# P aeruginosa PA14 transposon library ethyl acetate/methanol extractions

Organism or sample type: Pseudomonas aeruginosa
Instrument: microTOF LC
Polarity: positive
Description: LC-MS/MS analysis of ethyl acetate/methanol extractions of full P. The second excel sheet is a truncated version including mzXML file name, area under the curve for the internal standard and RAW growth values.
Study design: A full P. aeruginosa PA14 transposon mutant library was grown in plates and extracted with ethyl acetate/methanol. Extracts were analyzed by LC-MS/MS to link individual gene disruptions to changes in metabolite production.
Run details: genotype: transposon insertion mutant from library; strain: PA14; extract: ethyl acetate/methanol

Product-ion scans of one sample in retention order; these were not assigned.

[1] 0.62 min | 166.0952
high (> 33 %): m/z 120.0839 / 103.0563
mid (8–33 %): m/z 121.0870 / 105.0471 / 95.0497 / 93.0700 / 91.0542 / 77.0392
low (≤ 8 %): m/z 119.0759 / 118.0683 / 104.0607 / 102.0463 / 79.0568

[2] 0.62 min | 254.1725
high (> 33 %): m/z 195.1143
mid (8–33 %): m/z 196.1169 / 167.1195
low (≤ 8 %): m/z 194.1289 / 125.0764 / 122.0997

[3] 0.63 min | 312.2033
high (> 33 %): m/z 213.1260
mid (8–33 %): m/z 250.0711 / 235.1180 / 214.1329 / 209.0870 / 195.0188 / 179.1214 / 169.1720 / 166.0977 / 120.0868 / 110.0693 / 72.0784 / 70.0742
low (≤ 8 %): m/z 244.1696 / 243.0531 / 207.1376 / 172.0609 / 146.1004 / 109.0982

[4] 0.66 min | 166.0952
high (> 33 %): m/z 120.0844 / 103.0567
mid (8–33 %): m/z 121.0859 / 105.0480 / 104.0599 / 95.0494 / 93.0712 / 91.0561 / 79.0560 / 77.0410
low (≤ 8 %): m/z 119.0728 / 118.0701 / 107.0523 / 102.0479

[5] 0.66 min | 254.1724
high (> 33 %): m/z 195.1148
mid (8–33 %): m/z 196.1199 / 167.1199 / 125.0720
low (≤ 8 %): m/z 194.1297 / 154.0804

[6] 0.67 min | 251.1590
high (> 33 %): m/z 195.1160
mid (8–33 %): m/z 167.1214 / 98.0619
low (≤ 8 %): m/z 194.1329 / 147.0653 / 110.0726

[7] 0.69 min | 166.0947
high (> 33 %): m/z 120.0838 / 103.0560
mid (8–33 %): m/z 121.0895 / 118.0689 / 105.0479 / 95.0513 / 77.0384
low (≤ 8 %): m/z 104.0617 / 102.0466 / 94.0737 / 91.0557 / 79.0550

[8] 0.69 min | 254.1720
high (> 33 %): m/z 195.1158
mid (8–33 %): m/z 196.1159 / 167.1215 / 125.0740
low (≤ 8 %): m/z 197.1210 / 194.1333 / 154.0744 / 153.0698

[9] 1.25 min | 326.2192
high (> 33 %): m/z 213.1253
mid (8–33 %): m/z 214.1271 / 201.1277 / 181.1319 / 116.0700 / 70.0636
low (≤ 8 %): m/z 260.0776 / 212.1026 / 177.0887 / 150.0561 / 86.0990

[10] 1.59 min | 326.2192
high (> 33 %): m/z 213.1265
mid (8–33 %): m/z 209.0969 / 172.0448 / 136.0787 / 70.0691 / 59.0289
low (≤ 8 %): m/z 279.0692 / 244.1207 / 214.1272 / 211.1387 / 206.0299 / 188.0773 / 183.1538 / 147.0268 / 144.0664

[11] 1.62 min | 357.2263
high (> 33 %): m/z 244.1324 / 147.0802
mid (8–33 %): m/z 341.2215 / 245.1349 / 211.1478 / 206.0845 / 205.0975 / 198.1233 / 187.1081 / 184.1530 / 130.0517 / 86.1012 / 70.0637
low (≤ 8 %): m/z 343.0135 / 273.1485 / 261.0862 / 247.1272 / 229.1889 / 227.0998 / 193.0571 / 188.0684 / 183.1536 / 158.0456 / 93.0592 / 84.0474 / 83.0628

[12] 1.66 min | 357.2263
high (> 33 %): m/z 244.1343 / 147.0781
mid (8–33 %): m/z 245.1333 / 227.1048 / 183.1513 / 148.0796 / 130.0529
low (≤ 8 %): m/z 231.1033 / 209.0874 / 181.1078 / 174.0520 / 167.0485 / 131.0549 / 98.0618 / 86.0931 / 69.9943
